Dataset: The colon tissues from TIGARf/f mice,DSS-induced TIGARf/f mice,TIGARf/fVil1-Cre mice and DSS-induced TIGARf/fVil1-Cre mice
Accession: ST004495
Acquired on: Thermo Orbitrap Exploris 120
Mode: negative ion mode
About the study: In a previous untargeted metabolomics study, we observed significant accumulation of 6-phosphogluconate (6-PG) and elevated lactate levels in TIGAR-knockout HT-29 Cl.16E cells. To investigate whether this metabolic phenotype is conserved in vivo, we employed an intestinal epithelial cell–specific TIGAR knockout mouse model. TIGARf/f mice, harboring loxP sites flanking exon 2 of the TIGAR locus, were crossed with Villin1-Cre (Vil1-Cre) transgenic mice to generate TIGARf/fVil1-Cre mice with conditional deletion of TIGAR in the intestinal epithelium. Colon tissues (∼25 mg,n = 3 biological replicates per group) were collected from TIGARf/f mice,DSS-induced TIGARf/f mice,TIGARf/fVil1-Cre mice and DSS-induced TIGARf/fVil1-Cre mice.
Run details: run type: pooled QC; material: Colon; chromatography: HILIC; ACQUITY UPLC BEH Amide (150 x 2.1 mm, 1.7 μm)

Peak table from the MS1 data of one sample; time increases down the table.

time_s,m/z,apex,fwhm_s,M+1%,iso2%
424,204.0778,4.0e5,18,-,-
424,200.0564,2.1e5,3,-,-
424,113.0357,1.1e5,8,-,-
424,325.1141,8.1e5,3,12,-
424,140.0119,6.6e5,2,-,-
424,540.1697,5.3e5,2,-,-
424,152.9959,4.3e5,2,-,-
424,688.1238,3.7e5,2,-,-
424,119.0170,3.6e5,23,-,-
424,361.0901,3.5e5,3,-,-
424,429.1041,3.2e5,2,-,-
424,398.1231,3.1e5,4,15,-
424,533.0895,2.9e5,2,-,-
424,467.0599,2.5e5,2,-,-
424,378.0542,2.5e5,4,11,-
424,666.1420,2.2e5,2,-,-
424,331.0718,2.2e5,4,11,-
424,425.1228,2.1e5,4,21,-
424,78.9592,2.1e5,2,-,-
424,536.0641,1.8e5,2,-,-
424,88.0404,1.7e5,3,-,-
424,498.3546,1.6e5,4,-,-
424,272.0073,1.5e5,4,-,-
424,615.0926,1.4e5,2,-,-
424,704.0970,1.4e5,2,-,-
424,215.0457,1.3e5,2,-,-
424,460.0579,1.3e5,4,-,-
424,315.0809,1.1e5,7,-,-
424,549.0628,1.1e5,2,-,-
424,470.3233,9.9e4,4,32,-
424,315.0003,9.9e4,3,-,-
425,120.0316,1.2e6,3,-,-
425,117.0193,8.1e5,3,-,-
425,203.0868,3.1e5,4,-,-
425,542.0690,2.1e5,2,-,-
425,404.1041,1.5e5,4,-,-
425,227.1037,1.2e5,22,-,-
425,363.0867,1.2e5,3,-,-
426,131.0350,3.7e5,3,-,-
426,87.0451,1.3e5,3,-,-
426,116.9286,3.1e5,8,-,-
426,199.9813,1.3e5,2,-,-
427,131.0826,4.1e5,5,-,-
427,174.0884,3.2e5,6,-,-
427,88.0404,1.3e5,2,-,-
427,256.0915,1.3e5,7,-,-
428,143.9915,3.5e5,4,-,-
429,188.0564,4.7e5,2,-,-
430,387.0256,1.3e5,11,13,-
431,143.9915,4.0e5,4,-,-
431,116.9725,1.4e5,12,-,-
432,305.0231,2.1e5,12,11,-
432,572.0801,9.8e5,2,20,-
432,594.0620,1.9e5,2,-,-
433,154.9474,2.3e5,22,-,-
434,299.0062,1.6e5,13,12,-
434,88.0404,3.6e5,2,-,-
435,318.0766,8.6e5,3,11,-
435,114.0197,5.4e5,2,-,-
435,130.0510,4.9e5,2,-,-
435,156.0303,2.2e5,3,-,-
435,278.0258,1.8e5,2,-,-
435,340.0578,1.4e5,2,-,-
435,112.0517,1.2e5,32,-,-
435,259.0185,1.2e5,2,-,-
436,119.9470,2.0e5,11,-,-
436,110.9852,1.0e5,3,-,-
437,332.0342,1.4e5,2,-,-
438,288.1201,7.8e5,4,9,-
438,261.0728,4.8e5,2,-,-
438,98.0244,4.7e5,2,11,-
438,147.0299,2.3e5,5,-,-
438,165.0193,1.8e5,7,-,-
438,784.1497,1.3e5,3,-,-
439,375.0182,1.2e6,5,11,9
439,528.0801,1.1e6,4,17,-
439,173.0091,8.7e5,5,9,-
439,203.0868,7.6e5,3,-,-
439,245.9711,7.5e5,4,9,-
439,544.0539,7.3e5,4,18,9
439,231.0623,7.3e5,2,-,-
439,111.0088,5.5e5,5,-,-
439,103.0037,5.1e5,5,-,-
439,78.9590,4.8e5,8,-,-
439,135.0299,4.7e5,3,-,-
439,89.0244,4.5e5,19,-,-
439,713.0865,4.3e5,4,23,-
439,550.0618,3.9e5,5,20,-
439,165.9602,3.7e5,4,-,-
439,735.0693,3.7e5,4,22,14
439,697.1148,3.3e5,4,33,-
439,522.0647,3.0e5,4,-,-
439,227.9606,2.5e5,4,-,-
439,293.0991,2.3e5,4,-,-
439,184.0017,2.1e5,5,-,-
439,390.9920,1.9e5,4,-,-
439,110.9853,1.8e5,5,-,-
439,239.0345,1.8e5,4,-,-
439,302.0022,1.7e5,4,-,-
439,471.0377,1.7e5,4,-,-
439,87.0087,1.5e5,5,-,-
439,560.0271,1.5e5,4,-,-
439,201.0709,1.5e5,4,-,-
439,280.0203,1.3e5,5,-,-
439,691.1003,1.3e5,4,-,-
439,203.0740,1.3e5,4,-,-
439,116.0353,1.2e5,3,-,-
439,124.0075,1.1e5,3,-,-
439,105.0193,1.0e5,3,-,-
439,493.0192,1.0e5,5,-,-
439,353.0376,1.0e6,4,12,7
439,331.0558,8.6e5,4,13,8
439,93.0207,8.2e5,4,-,-
439,100.9336,6.9e5,4,-,-
439,219.0510,6.0e5,4,-,-
439,147.0429,4.1e5,4,-,-
439,719.0965,3.6e5,4,23,-
439,163.0249,3.4e5,4,-,-
439,566.0357,3.1e5,4,23,16
439,135.0425,3.0e5,4,-,-
439,101.0244,2.9e5,4,-,-
439,84.9907,2.8e5,19,-,-
439,506.0999,2.5e5,4,-,-
439,331.0454,2.2e5,3,-,-
439,80.0016,2.0e5,5,-,-
439,117.0192,1.9e5,5,-,-
439,751.0412,1.6e5,4,-,-
439,100.0404,1.6e5,4,-,-
439,184.9707,1.6e5,4,-,-
439,228.0490,1.3e5,5,-,-
439,121.0157,1.3e5,4,-,-
439,118.0159,1.3e5,5,-,-
439,133.0268,1.2e5,4,-,-
439,88.9880,1.1e5,2,-,-
439,161.0217,1.1e5,5,-,-
439,145.0144,1.0e5,4,-,-
440,85.0043,6.8e5,17,-,-
440,244.0140,3.4e5,5,-,-
440,243.0622,2.4e5,4,-,-
440,729.0585,2.2e5,4,28,-
440,422.0404,1.5e5,6,-,-
440,133.0142,1.2e5,4,-,-
440,119.0237,1.0e5,6,-,-
440,904.1007,1.0e5,4,-,-
441,253.0054,3.9e5,8,-,-
441,444.0222,3.1e5,6,-,-
441,459.9961,2.3e5,4,-,-
441,160.0378,2.1e5,4,-,-
441,629.0307,1.6e5,5,-,-
441,741.0783,1.4e5,4,-,-
441,651.0132,1.4e5,5,-,-
441,613.0573,1.4e5,5,-,-
441,144.0316,1.2e5,4,-,-
441,112.0153,1.1e5,6,-,-
441,268.9794,1.0e5,7,-,-
441,116.9286,3.4e5,11,-,-
441,244.1302,1.7e5,2,-,-
441,398.1232,1.7e5,5,-,-
441,635.0395,1.3e5,6,-,-
441,213.0129,1.3e5,6,-,-
441,246.9974,1.0e5,5,-,-
442,250.0309,5.7e5,7,9,-
442,266.0048,1.5e5,6,-,-
442,498.3545,1.0e5,7,41,-
442,332.0341,1.6e5,6,-,-
442,94.9806,1.3e5,70,-,-
443,241.0119,1.6e5,3,-,-
443,160.0252,1.0e5,7,-,-
445,587.0909,1.0e5,4,-,-
446,119.9470,1.9e5,12,-,-
446,305.0231,1.5e5,31,9,-
446,116.9725,1.1e5,6,-,-
447,119.0170,3.3e5,4,-,-
447,223.0200,1.2e5,31,-,-
449,119.0170,3.2e5,2,-,-
449,258.0732,1.3e5,7,-,-
450,88.0404,8.9e5,4,3,-
450,217.0079,6.5e5,6,4,-
450,89.0244,3.6e5,8,4,-
450,154.0121,2.1e5,14,-,-
450,287.0497,4.5e5,8,10,-
450,160.0615,4.4e5,4,8,-
450,101.0244,2.6e5,18,-,-
450,239.1150,2.6e5,4,10,-
450,331.0136,2.3e5,9,10,-
450,486.0442,1.8e5,4,13,-
450,468.0324,1.7e5,4,-,-
450,309.0316,1.6e5,9,-,-
450,238.9896,1.4e5,13,-,-
450,415.9917,1.2e5,11,12,-
450,114.0197,1.1e5,13,-,-
450,346.9868,1.0e5,10,-,-
451,119.0170,3.3e5,4,-,-
451,198.0173,1.8e5,3,-,-
451,251.9892,1.2e5,15,-,-
452,236.0152,4.1e5,15,8,-
452,247.9711,2.3e5,14,-,-
452,229.9983,1.0e5,13,-,-
452,318.0183,1.7e5,17,-,-
453,254.9912,1.3e5,3,-,-
